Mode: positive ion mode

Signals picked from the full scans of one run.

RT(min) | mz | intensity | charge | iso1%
7.59 | 367.004 | 9.1e0 | - | -
7.59 | 686.455 | 7.1e0 | - | -
7.60 | 1464.097 | 6.1e0 | - | -
7.61 | 112.020 | 2.6e1 | - | -
7.62 | 309.107 | 1.9e1 | - | -
7.62 | 376.312 | 1.9e1 | - | -
7.62 | 111.524 | 1.0e1 | - | -
7.63 | 165.136 | 2.0e1 | - | -
7.64 | 109.070 | 6.1e0 | - | -
7.64 | 603.331 | 3.2e1 | - | -
7.64 | 107.085 | 1.3e1 | - | -
7.65 | 133.105 | 4.4e1 | - | -
7.65 | 135.118 | 3.9e1 | - | -
7.65 | 487.243 | 2.8e1 | - | -
7.65 | 865.404 | 2.6e1 | - | -
7.65 | 105.071 | 2.4e1 | - | -
7.65 | 237.151 | 2.2e1 | - | -
7.65 | 869.420 | 8.1e0 | - | -
7.66 | 137.135 | 4.6e1 | - | -
7.66 | 453.285 | 3.9e1 | - | -
7.66 | 121.104 | 3.0e1 | - | -
7.66 | 198.158 | 2.0e1 | - | -
7.66 | 750.305 | 1.9e1 | - | -
7.67 | 310.099 | 2.1e1 | - | -
7.67 | 123.084 | 1.4e1 | - | -
7.69 | 454.290 | 1.0e1 | - | -
7.70 | 158.005 | 1.8e1 | - | -
7.70 | 137.099 | 8.7e0 | - | -
7.70 | 145.933 | 1.0e1 | - | -
7.70 | 864.431 | 8.1e0 | - | -
7.70 | 369.022 | 6.1e0 | - | -
7.70 | 505.236 | 5.1e0 | - | -
7.71 | 101.063 | 5.1e0 | - | -
7.75 | 137.133 | 2.5e1 | - | -
7.75 | 167.150 | 1.0e1 | - | -
7.75 | 102.089 | 6.1e0 | - | -
7.78 | 110.019 | 2.2e1 | - | -
7.79 | 158.010 | 1.0e1 | - | -
7.80 | 113.020 | 7.9e0 | - | -
7.81 | 115.970 | 1.9e1 | - | -
7.81 | 236.943 | 9.1e0 | - | -
7.83 | 169.977 | 1.6e1 | - | -
7.83 | 143.960 | 1.1e1 | - | -
7.85 | 102.094 | 7.1e0 | - | -
7.86 | 602.362 | 3.9e1 | - | -
7.87 | 184.982 | 9.3e0 | - | -
7.87 | 153.983 | 7.5e0 | - | -
7.87 | 165.988 | 6.1e0 | - | -
7.88 | 186.960 | 4.7e1 | - | -
7.88 | 679.264 | 3.0e1 | - | -
7.88 | 684.270 | 2.0e1 | - | -
7.89 | 680.282 | 2.8e1 | - | -
7.89 | 159.966 | 1.0e1 | - | -
7.91 | 607.313 | 4.5e1 | - | -
7.91 | 513.293 | 2.5e1 | - | -
7.91 | 158.003 | 1.8e1 | - | -
7.91 | 111.524 | 1.6e1 | - | -
7.91 | 114.976 | 1.3e1 | - | -
7.91 | 127.043 | 8.1e0 | - | -
7.92 | 231.057 | 8.1e0 | - | -
7.92 | 127.971 | 6.1e0 | - | -
7.92 | 636.234 | 3.1e1 | - | -
7.92 | 110.023 | 2.4e1 | - | -
7.92 | 139.996 | 1.5e1 | - | -
7.92 | 681.284 | 1.3e1 | - | -
7.93 | 640.255 | 1.6e1 | - | -
7.95 | 141.965 | 4.6e1 | - | -
7.95 | 208.937 | 6.1e0 | - | -
7.96 | 299.244 | 2.1e1 | - | -
7.96 | 112.957 | 1.0e1 | - | -
7.97 | 100.509 | 1.4e1 | - | -
7.98 | 141.962 | 4.8e1 | - | -
7.98 | 115.965 | 1.8e1 | - | -
7.98 | 145.933 | 1.4e1 | - | -
7.98 | 171.156 | 5.1e0 | - | -
7.98 | 126.962 | 5.1e0 | - | -
7.99 | 171.996 | 1.7e1 | - | -
7.99 | 112.519 | 7.1e0 | - | -
8.00 | 682.298 | 1.3e1 | - | -
8.01 | 684.259 | 9.1e0 | - | -
8.02 | 620.234 | 8.1e0 | - | -
8.03 | 145.938 | 1.8e1 | - | -
8.03 | 102.093 | 6.1e0 | - | -
8.05 | 114.977 | 8.6e0 | - | -
8.06 | 680.272 | 1.5e1 | - | -
8.07 | 149.026 | 1.3e1 | - | -
8.07 | 110.519 | 5.1e0 | - | -
8.08 | 111.986 | 2.3e1 | - | -
8.08 | 241.885 | 1.3e1 | - | -
8.08 | 111.517 | 1.6e1 | - | -
8.09 | 143.963 | 1.8e1 | - | -
8.09 | 145.932 | 1.0e1 | - | -
8.11 | 117.941 | 1.4e1 | - | -
8.11 | 125.981 | 8.0e0 | - | -
8.11 | 126.963 | 7.1e0 | - | -
8.12 | 149.031 | 1.5e1 | - | -
8.12 | 165.985 | 8.1e0 | - | -
8.13 | 182.982 | 1.7e1 | - | -
8.14 | 158.009 | 1.4e1 | - | -
8.14 | 137.990 | 8.1e0 | - | -
8.15 | 142.964 | 6.1e0 | - | -
8.16 | 258.885 | 1.1e1 | - | -
8.17 | 100.511 | 2.0e1 | - | -
8.17 | 112.520 | 6.1e0 | - | -
8.19 | 102.009 | 8.1e0 | - | -
8.19 | 102.036 | 5.1e0 | - | -
8.19 | 165.995 | 1.1e1 | - | -
8.20 | 115.966 | 2.0e1 | - | -
8.21 | 126.966 | 7.1e0 | - | -
8.22 | 159.966 | 1.4e1 | - | -
8.25 | 139.994 | 1.8e1 | - | -
8.25 | 110.021 | 2.6e1 | - | -
8.25 | 159.970 | 1.5e1 | - | -
8.25 | 158.000 | 1.3e1 | - | -
8.25 | 117.963 | 9.1e0 | - | -
8.29 | 111.523 | 1.5e1 | - | -
8.29 | 130.012 | 1.2e1 | - | -
8.29 | 236.941 | 7.2e0 | - | -
8.30 | 154.992 | 1.7e1 | - | -
8.31 | 182.995 | 1.0e1 | - | -
8.32 | 145.936 | 1.4e1 | - | -
8.32 | 131.976 | 6.1e0 | - | -
8.33 | 149.954 | 8.1e0 | - | -
8.36 | 113.022 | 8.7e0 | - | -
8.36 | 114.974 | 1.0e1 | - | -
8.38 | 547.302 | 2.2e1 | - | -
8.38 | 154.998 | 2.1e1 | - | -
8.39 | 299.239 | 1.1e1 | - | -
8.39 | 100.016 | 6.1e0 | - | -
8.41 | 143.043 | 5.1e0 | - | -
8.41 | 101.011 | 6.1e0 | - | -
8.43 | 171.995 | 1.8e1 | - | -
8.43 | 140.961 | 6.1e0 | - | -
8.45 | 111.986 | 2.0e1 | - | -
8.45 | 265.110 | 1.2e1 | - | -
8.45 | 130.018 | 7.2e0 | - | -
8.45 | 127.966 | 6.1e0 | - | -
8.47 | 115.971 | 2.1e1 | - | -
8.47 | 100.508 | 1.8e1 | - | -
8.47 | 258.875 | 6.7e0 | - | -
8.49 | 141.002 | 1.2e1 | - | -
8.50 | 111.521 | 1.1e1 | - | -
8.50 | 113.020 | 1.1e1 | - | -
8.50 | 112.516 | 5.1e0 | - | -
8.52 | 158.008 | 1.4e1 | - | -
8.52 | 114.971 | 9.1e0 | - | -
8.52 | 1461.370 | 6.0e0 | - | -
8.53 | 128.952 | 4.7e1 | - | -
8.53 | 111.524 | 1.0e1 | - | -
8.54 | 258.889 | 1.1e1 | - | -
8.55 | 113.017 | 8.1e0 | - | -
8.55 | 130.010 | 8.1e0 | - | -
8.57 | 112.967 | 1.4e1 | - | -
8.57 | 102.095 | 5.1e0 | - | -
8.57 | 149.955 | 5.1e0 | - | -
8.57 | 110.519 | 5.1e0 | - | -
8.58 | 497.303 | 8.1e0 | - | -
8.58 | 187.961 | 6.1e0 | - | -
8.59 | 110.020 | 2.5e1 | - | -
8.59 | 167.994 | 6.1e0 | - | -
8.60 | 154.994 | 1.7e1 | - | -
8.61 | 169.982 | 2.2e1 | - | -
8.61 | 126.970 | 7.0e0 | - | -
8.62 | 158.007 | 1.7e1 | - | -
8.62 | 113.061 | 1.2e1 | - | -
8.62 | 100.013 | 6.1e0 | - | -
8.63 | 184.986 | 1.4e1 | - | -
8.63 | 117.939 | 9.1e0 | - | -
8.64 | 112.521 | 1.2e1 | - | -
8.64 | 129.964 | 8.1e0 | - | -
8.64 | 140.995 | 7.8e0 | - | -
8.64 | 144.978 | 6.1e0 | - | -
8.66 | 101.009 | 6.0e0 | - | -
8.66 | 101.508 | 5.1e0 | - | -
8.67 | 115.967 | 2.0e1 | - | -
8.67 | 159.967 | 1.5e1 | - | -
8.68 | 171.987 | 1.2e1 | - | -
8.68 | 145.937 | 1.2e1 | - | -
8.68 | 112.958 | 1.2e1 | - | -
8.69 | 112.018 | 4.8e1 | - | -
8.69 | 100.510 | 2.1e1 | - | -
8.69 | 114.975 | 1.1e1 | - | -
8.69 | 139.023 | 9.3e0 | - | -
8.69 | 149.954 | 8.1e0 | - | -
8.70 | 182.982 | 1.7e1 | - | -
8.72 | 113.022 | 8.1e0 | - | -
8.72 | 110.522 | 5.1e0 | - | -
8.73 | 139.992 | 1.8e1 | - | -
8.73 | 112.521 | 1.1e1 | - | -
8.74 | 110.021 | 2.7e1 | - | -
8.74 | 111.987 | 2.3e1 | - | -
8.74 | 112.962 | 1.6e1 | - | -
8.74 | 113.059 | 5.1e0 | - | -
8.76 | 149.965 | 6.1e0 | - | -
8.77 | 100.514 | 1.8e1 | - | -
8.77 | 169.984 | 1.7e1 | - | -
8.77 | 158.005 | 1.3e1 | - | -
8.77 | 140.957 | 8.1e0 | - | -
8.79 | 102.099 | 7.1e0 | - | -
8.79 | 143.961 | 1.7e1 | - | -
